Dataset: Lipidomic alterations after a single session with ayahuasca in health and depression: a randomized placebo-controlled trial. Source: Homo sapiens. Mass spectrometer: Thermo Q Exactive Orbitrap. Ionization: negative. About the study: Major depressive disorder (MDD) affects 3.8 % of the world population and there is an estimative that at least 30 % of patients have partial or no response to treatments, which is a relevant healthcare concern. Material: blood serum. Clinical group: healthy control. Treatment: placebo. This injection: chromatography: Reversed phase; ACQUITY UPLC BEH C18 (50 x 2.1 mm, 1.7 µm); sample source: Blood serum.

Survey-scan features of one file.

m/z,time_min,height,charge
142.0121,0.06,8.0e4,-
184.0978,0.07,8.4e4,-
313.2384,0.08,8.7e4,-
115.0037,0.08,7.9e4,-
818.5874,0.09,8.4e4,-
200.1738,0.14,1.1e5,-
579.5355,0.14,8.0e4,-
426.8796,0.15,3.8e5,1
208.9266,0.15,1.8e5,-
504.8572,0.15,1.2e5,-
205.0354,0.15,1.1e5,-
325.3110,0.15,8.3e4,-
275.0774,0.15,7.7e4,-
252.9244,0.17,1.2e5,-
297.2800,0.17,1.1e5,-
275.1138,0.17,9.5e4,-
252.9148,0.18,3.8e5,-
340.9304,0.18,2.7e5,-
216.9093,0.18,2.2e5,-
191.0198,0.18,1.8e5,-
577.1265,0.18,1.7e5,-
418.9078,0.18,1.3e5,-
262.9534,0.18,9.9e4,-
486.1357,0.18,8.8e4,-
465.4315,0.18,7.8e4,-
125.8998,0.19,1.9e5,-
174.9374,0.19,1.3e5,-
111.0200,0.19,7.7e4,-
221.8005,0.20,1.2e5,-
412.8405,0.20,1.1e5,-
311.2958,0.20,9.0e4,-
125.9000,0.21,2.1e5,-
208.9447,0.21,2.1e5,-
212.8348,0.21,1.2e5,-
116.9345,0.21,8.9e4,-
261.1344,0.21,8.4e4,-
214.8327,0.23,1.6e5,-
127.8974,0.23,1.2e5,-
193.0868,0.23,7.9e4,-
216.8303,0.23,7.7e4,-
172.9501,0.24,9.5e4,-
532.8880,0.24,8.2e4,-
208.9455,0.26,1.7e5,-
232.9367,0.26,1.1e5,-
195.9059,0.26,8.7e4,-
247.0459,0.26,8.2e4,-
288.9156,0.27,3.8e5,-
236.9181,0.27,8.5e4,-
334.8637,0.29,1.0e5,-
413.8735,0.30,2.1e5,-
286.9250,0.30,1.3e5,-
175.0976,0.30,9.5e4,-
163.0612,0.30,9.3e4,-
225.7961,0.30,8.5e4,-
403.1969,0.31,8.0e4,-
125.9001,0.33,2.0e5,-
492.8486,0.33,1.3e5,-
289.1294,0.33,9.7e4,-
358.9518,0.35,2.3e5,-
388.8792,0.35,9.8e4,-
310.9565,0.35,9.7e4,-
502.8332,0.36,1.9e5,1
275.9713,0.36,9.2e4,-
145.0870,0.36,8.0e4,-
520.8439,0.37,4.4e5,-
352.8569,0.37,2.9e5,-
629.7456,0.37,1.4e5,-
172.9656,0.37,1.0e5,-
442.2654,0.37,9.8e4,-
339.2903,0.37,8.1e4,-
414.8710,0.38,4.5e5,1
347.8783,0.38,3.4e5,-
406.9364,0.38,2.9e5,-
509.8123,0.38,2.8e5,-
598.8211,0.38,1.3e5,-
551.7686,0.38,1.2e5,-
142.0121,0.38,9.4e4,-
436.8585,0.38,9.1e4,-
568.8286,0.38,9.0e4,-
413.8241,0.38,8.1e4,-
426.8528,0.39,3.0e5,-
522.8408,0.39,2.4e5,1
445.8627,0.39,2.2e5,-
125.9001,0.39,1.8e5,-
494.8282,0.39,1.6e5,-
600.8186,0.39,1.4e5,-
165.0408,0.39,9.5e4,-
491.8512,0.39,9.2e4,-
550.8599,0.39,9.1e4,-
213.0770,0.39,8.6e4,-
410.8173,0.39,8.5e4,-
172.1061,0.39,7.9e4,-
172.9641,0.39,7.8e4,-
472.8422,0.39,7.7e4,-
330.9559,0.41,4.3e5,-
425.8559,0.41,1.7e5,-
490.8016,0.41,1.2e5,-
552.7665,0.41,1.2e5,-
630.7442,0.41,1.1e5,-
350.8500,0.41,1.0e5,-
394.8634,0.42,1.4e5,-
610.7897,0.42,9.0e4,-
689.7125,0.42,7.8e4,-
490.8514,0.43,2.6e5,-
376.9442,0.44,1.7e5,-
628.7464,0.46,2.6e5,-
572.8054,0.46,2.3e5,1
510.8101,0.46,2.2e5,-
470.8284,0.46,1.1e5,-
118.0412,0.46,8.7e4,-
237.9504,0.47,2.2e5,-
766.6898,0.47,7.9e4,-
236.9532,0.48,3.0e5,1
547.8630,0.48,2.2e5,1
172.9501,0.48,9.7e4,-
394.9032,0.48,8.8e4,-
125.8999,0.49,1.5e5,-
296.9199,0.49,8.7e4,-
392.8509,0.50,8.9e4,-
357.1919,0.50,8.9e4,-
298.9661,0.50,8.0e4,-
393.9041,0.52,3.8e5,-
408.9331,0.52,1.4e5,-
378.9409,0.52,8.2e4,-
431.9910,0.52,7.7e4,-
295.9203,0.53,4.5e5,-
230.9349,0.53,1.2e5,-
360.9485,0.53,1.1e5,-
315.9352,0.53,1.0e5,-
625.8401,0.53,9.2e4,-
451.8750,0.54,2.2e5,-
188.8976,0.54,1.8e5,-
433.9552,0.54,1.5e5,-
435.8610,0.54,1.5e5,-
529.8525,0.54,7.8e4,-
276.9685,0.54,7.6e4,-
190.8946,0.55,1.5e5,-
125.9001,0.55,1.4e5,-
375.8941,0.56,2.1e5,-
356.9771,0.56,1.2e5,-
316.9256,0.56,1.2e5,-
172.9501,0.56,9.9e4,-
350.8726,0.56,9.2e4,-
452.8730,0.58,1.1e5,-
401.2181,0.58,9.1e4,-
381.0323,0.59,2.0e5,-
385.9706,0.59,1.9e5,-
458.0101,0.59,1.4e5,-
140.9129,0.59,1.1e5,-
489.2480,0.59,9.2e4,-
225.7960,0.59,8.4e4,-
434.8613,0.60,4.9e5,-
469.2840,0.60,3.8e5,-
546.2592,0.60,1.8e5,1
512.8386,0.60,1.8e5,-
382.0295,0.60,1.4e5,-
141.0111,0.60,1.2e5,-
452.0724,0.60,1.2e5,-
314.8735,0.60,9.0e4,-
405.2859,0.60,8.4e4,-
530.0495,0.60,8.3e4,-
241.1810,0.60,7.8e4,-
332.8840,0.61,1.0e5,-
534.8205,0.61,8.8e4,-
357.9747,0.61,7.6e4,-
278.0007,0.63,4.6e5,-
255.9606,0.64,8.9e4,-
307.9932,0.65,3.5e5,-
130.9922,0.65,2.0e5,-
470.2796,0.65,1.1e5,-
209.9690,0.66,2.9e5,-
696.7723,0.66,1.5e5,-
398.0307,0.66,9.9e4,-
617.7370,0.67,3.2e5,2
224.0620,0.67,2.0e5,-
238.0775,0.67,1.6e5,-
474.8540,0.67,1.5e5,1
225.0697,0.67,1.4e5,-
205.9892,0.67,1.4e5,-
302.0102,0.67,1.3e5,-
376.8916,0.67,1.1e5,-
523.7261,0.67,9.1e4,-
661.2528,0.67,7.8e4,-
125.9002,0.69,1.7e5,-
143.9914,0.69,8.9e4,-
276.9429,0.69,8.5e4,-
125.0432,0.69,7.8e4,-
396.9308,0.70,2.1e5,-
414.8871,0.70,1.8e5,-
141.0113,0.70,1.8e5,-
336.9643,0.70,1.6e5,-
336.9097,0.70,1.2e5,-
115.9208,0.70,1.1e5,-
141.0112,0.72,2.3e5,-
165.0054,0.74,4.7e5,-
168.9813,0.74,1.6e5,-
333.0286,0.74,1.4e5,-
503.0309,0.74,9.9e4,-
113.0609,0.74,8.2e4,-
129.0194,0.75,3.5e5,-
195.9998,0.75,2.8e5,-
171.8317,0.75,2.1e5,-
254.9817,0.75,2.1e5,-
312.9725,0.75,1.8e5,-
332.8591,0.75,1.8e5,-
330.8614,0.75,1.8e5,-
544.7355,0.75,1.4e5,-
297.1706,0.75,1.4e5,-
323.0211,0.75,1.3e5,-
518.7216,0.75,1.2e5,-
248.0802,0.75,1.1e5,-
112.9993,0.75,1.0e5,-
431.2281,0.75,8.0e4,-
115.0038,0.76,4.4e5,-
132.9544,0.76,4.3e5,-
189.0406,0.76,4.1e5,-
136.8917,0.76,4.0e5,-
243.0874,0.76,3.9e5,-
140.9864,0.76,3.8e5,-
252.9148,0.76,3.5e5,-
307.0357,0.76,3.4e5,-
274.8683,0.76,3.4e5,-
133.9918,0.76,3.0e5,-
123.0453,0.76,2.8e5,-
385.1508,0.76,2.7e5,-
567.2083,0.76,2.5e5,-
336.8589,0.76,2.5e5,-
380.8227,0.76,2.4e5,-
358.8408,0.76,2.3e5,-
238.8913,0.76,2.2e5,-
243.0333,0.76,1.9e5,-
515.2131,0.76,1.9e5,-
218.9053,0.76,1.7e5,-
697.2712,0.76,1.6e5,-
194.9556,0.76,1.6e5,-
146.8668,0.76,1.5e5,-
270.9260,0.76,1.5e5,-
162.8391,0.76,1.4e5,-
199.0113,0.76,1.4e5,-
152.9863,0.76,1.3e5,-
204.9812,0.76,1.3e5,-
387.1662,0.76,1.3e5,-
276.8652,0.76,1.2e5,-
160.8420,0.76,1.2e5,-
110.9758,0.76,1.1e5,-
354.7701,0.76,1.0e5,-
186.1136,0.76,1.0e5,-
341.1605,0.76,1.0e5,-
520.7181,0.76,9.6e4,-
375.1660,0.76,9.6e4,-
315.1813,0.76,9.5e4,-
494.7047,0.76,9.5e4,-
315.1085,0.76,8.5e4,-
285.0982,0.76,8.4e4,-
188.0353,0.77,5.0e5,-
168.0184,0.77,4.8e5,-
260.8734,0.77,4.6e5,-
136.8632,0.77,3.9e5,-
318.8318,0.77,3.9e5,-
244.9081,0.77,3.7e5,-
152.8837,0.77,3.6e5,-
229.0176,0.77,3.5e5,-
150.8866,0.77,3.4e5,-
246.9050,0.77,3.2e5,-
257.1032,0.77,3.2e5,-
117.0194,0.77,3.1e5,-
231.0873,0.77,3.1e5,-
214.8744,0.77,3.0e5,-
199.0612,0.77,2.6e5,-
296.8500,0.77,2.5e5,-
241.0720,0.77,2.4e5,-
273.0982,0.77,2.3e5,-
191.0198,0.77,2.1e5,-
235.0612,0.77,2.0e5,-
159.0299,0.77,1.9e5,-
230.0169,0.77,1.9e5,-
243.1238,0.77,1.9e5,-
245.0665,0.77,1.9e5,-
289.1294,0.77,1.8e5,-
259.0825,0.77,1.8e5,-
376.7906,0.77,1.8e5,-
320.8287,0.77,1.7e5,-
174.0407,0.77,1.7e5,-
233.1029,0.77,1.7e5,-
275.0564,0.77,1.6e5,-
261.0979,0.77,1.6e5,-
263.1038,0.77,1.6e5,-
460.7635,0.77,1.5e5,-
194.0460,0.77,1.5e5,-
229.0717,0.77,1.5e5,-
378.7874,0.77,1.5e5,-
287.1138,0.77,1.4e5,-
168.9142,0.77,1.3e5,-
436.7461,0.77,1.3e5,-
220.9415,0.77,1.3e5,-
229.1445,0.77,1.2e5,-
163.0249,0.77,1.2e5,-
215.0562,0.77,1.2e5,-
209.0455,0.77,1.2e5,-
317.1242,0.77,1.1e5,-
143.0349,0.77,1.1e5,-
197.0819,0.77,1.1e5,-
213.1133,0.77,1.1e5,-
170.9113,0.77,1.0e5,-
329.1244,0.77,9.7e4,-
313.1295,0.77,9.4e4,-
319.1398,0.77,9.1e4,-
271.0828,0.77,8.8e4,-
182.0459,0.77,8.7e4,-
351.1216,0.78,3.8e5,-
294.8149,0.78,3.8e5,-
169.8339,0.78,3.7e5,-
182.0320,0.78,3.6e5,-
292.8179,0.78,3.5e5,-
167.8367,0.78,3.4e5,-
425.0533,0.78,3.3e5,1
215.0924,0.78,3.3e5,-
201.0769,0.78,2.8e5,-
301.1294,0.78,2.7e5,-
147.0299,0.78,2.6e5,-
227.0926,0.78,2.5e5,-
444.2623,0.78,2.3e5,-
210.9386,0.78,2.3e5,-
352.7735,0.78,2.1e5,-
481.1847,0.78,2.0e5,-
266.8041,0.78,2.0e5,-
281.9737,0.78,1.9e5,-
210.8423,0.78,1.9e5,-
229.1081,0.78,1.8e5,-
243.1602,0.78,1.7e5,-
149.0455,0.78,1.6e5,-
296.8119,0.78,1.6e5,-
271.1188,0.78,1.5e5,-
227.1290,0.78,1.4e5,-
213.0769,0.78,1.3e5,-
413.2005,0.78,1.3e5,-
257.1760,0.78,1.3e5,-
224.9796,0.78,1.2e5,-
357.0076,0.78,1.2e5,-
261.1344,0.78,1.1e5,-
389.1820,0.78,1.1e5,-
329.1522,0.78,1.1e5,-
275.1139,0.78,1.0e5,-
705.3326,0.78,1.0e5,-
345.1553,0.78,1.0e5,-
562.9967,0.78,9.9e4,-
443.1920,0.78,9.8e4,-
285.1345,0.78,9.4e4,-
247.0821,0.78,8.8e4,-
176.9007,0.80,4.7e5,-
268.8012,0.80,4.1e5,-
171.0663,0.80,3.8e5,-
192.9586,0.80,3.7e5,-
181.0507,0.80,3.4e5,-
397.2054,0.80,3.1e5,1
445.2079,0.80,3.1e5,-
270.7981,0.80,2.7e5,-
259.1188,0.80,2.2e5,-
273.1347,0.80,2.1e5,-
335.0492,0.80,2.0e5,-
178.8977,0.80,1.9e5,-
203.0925,0.80,1.9e5,-
219.0874,0.80,1.8e5,-
310.8385,0.80,1.7e5,-
326.7593,0.80,1.7e5,-
575.2710,0.80,1.6e5,-
468.6909,0.80,1.3e5,-
253.1444,0.80,1.2e5,-
230.9165,0.80,1.0e5,-
334.8965,0.81,5.0e5,-
442.8666,0.81,4.6e5,-
290.9059,0.81,4.5e5,-
267.1240,0.81,3.1e5,-
336.8936,0.81,1.8e5,-
258.9038,0.81,1.5e5,-
371.1897,0.81,1.5e5,-
198.9755,0.81,1.4e5,-
247.1187,0.81,7.6e4,-
330.9558,0.82,3.3e5,-
348.8756,0.82,3.3e5,-
282.9483,0.82,2.9e5,-
424.8564,0.82,2.6e5,-
251.9987,0.82,2.4e5,-
373.8975,0.82,2.3e5,-
508.8129,0.82,1.9e5,-
519.2398,0.82,1.4e5,-
290.8835,0.82,1.2e5,-
167.0713,0.82,8.6e4,-
131.0713,0.83,2.9e5,-
380.0327,0.83,2.5e5,-
141.0607,0.83,2.0e5,-
140.9130,0.83,1.8e5,-
209.0820,0.83,1.1e5,-
142.9098,0.83,1.0e5,-
117.0558,0.85,4.5e5,-
141.0111,0.85,4.1e5,-
149.0608,0.85,2.0e5,-
159.1026,0.85,1.9e5,-
145.0870,0.85,1.5e5,-
137.0357,0.85,1.2e5,-
